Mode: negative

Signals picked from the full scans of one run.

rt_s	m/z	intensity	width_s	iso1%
9	444.697	1.1e1	7	-
9	632.588	3.0e0	7	-
10	491.698	5.1e0	9	-
11	146.944	9.4e0	9	-
11	190.934	8.1e0	11	-
13	143.902	1.4e1	11	-
13	533.724	7.1e0	3	-
13	318.757	5.1e0	11	-
14	449.703	1.1e1	5	-
14	222.833	1.0e1	7	-
14	148.907	6.4e0	5	-
16	322.750	8.0e0	8	-
16	524.637	6.1e0	8	-
16	532.726	5.2e0	8	-
17	377.739	6.1e0	6	-
18	220.833	1.5e1	19	-
18	413.761	7.1e0	7	-
18	609.637	5.6e0	9	-
19	527.714	9.1e0	11	-
20	270.868	7.1e0	9	-
21	217.830	1.0e1	7	-
21	188.893	5.9e0	11	-
22	142.904	7.1e0	5	-
22	394.842	6.6e0	10	-
22	422.770	6.1e0	6	-
22	759.613	5.1e0	9	-
22	576.702	5.1e0	7	-
23	310.779	1.1e1	8	-
23	429.803	7.4e0	12	-
23	305.868	7.1e0	10	-
24	190.891	1.3e1	17	-
24	519.705	9.1e0	5	-
24	503.702	6.1e0	10	-
24	192.897	5.1e0	7	-
27	144.897	1.6e1	19	-
27	562.687	4.1e0	8	-
28	143.901	1.5e1	14	-
28	312.781	6.4e0	14	-
29	490.758	1.1e1	10	-
29	219.830	9.1e0	12	-
29	184.893	6.1e0	9	-
29	104.931	4.1e0	8	-
30	298.796	1.3e1	6	-
30	261.823	9.5e0	14	-
30	352.850	7.1e0	7	-
31	102.947	1.6e1	16	-
31	115.919	8.1e0	13	-
32	344.869	9.1e0	4	-
32	190.888	8.1e0	8	-
32	236.873	5.1e0	4	-
33	322.762	9.6e0	6	-
33	443.705	6.1e0	9	-
33	644.630	5.1e0	8	-
35	218.828	1.2e1	21	-
35	429.809	8.1e0	6	-
35	115.924	8.1e0	4	-
35	316.782	6.1e0	5	-
35	361.775	5.1e0	8	-
36	103.922	7.1e0	15	-
37	146.939	1.4e1	6	-
38	247.944	1.4e1	14	-
38	220.831	1.4e1	7	-
40	140.900	1.5e1	19	-
61	116.929	1.4e1	17	-
63	650.032	1.6e1	8	-
64	214.903	1.4e1	8	-
64	134.870	1.2e1	10	-
65	359.950	1.1e1	5	-
70	298.907	1.5e1	13	-
72	530.841	1.6e1	9	-
73	529.850	1.4e1	8	-
77	146.904	1.5e1	11	-
77	143.900	1.4e1	8	-
77	303.796	1.1e1	9	-
77	575.926	8.1e0	11	-
78	144.901	1.2e1	6	-
79	102.944	1.0e1	7	-
80	190.893	8.7e0	7	-
83	306.791	1.5e1	9	-
84	487.874	1.4e1	12	-
84	184.893	7.1e0	11	-
87	160.009	1.5e1	6	-
87	399.958	9.1e0	10	-
94	542.740	9.1e0	14	-
95	344.874	1.4e1	9	-
97	607.980	1.5e1	4	-
99	315.814	1.2e1	4	-
99	516.958	7.5e0	6	-
99	482.792	6.9e0	10	-
100	148.899	8.1e0	10	-
102	306.791	1.4e1	11	-
102	303.794	1.1e1	6	-
103	140.903	1.3e1	19	-
103	102.951	6.1e0	6	-
104	220.835	1.1e1	9	-
104	184.892	8.1e0	5	-
105	308.784	1.2e1	9	-
105	238.872	8.1e0	7	-
105	192.887	5.1e0	8	-
106	540.069	1.2e1	4	-
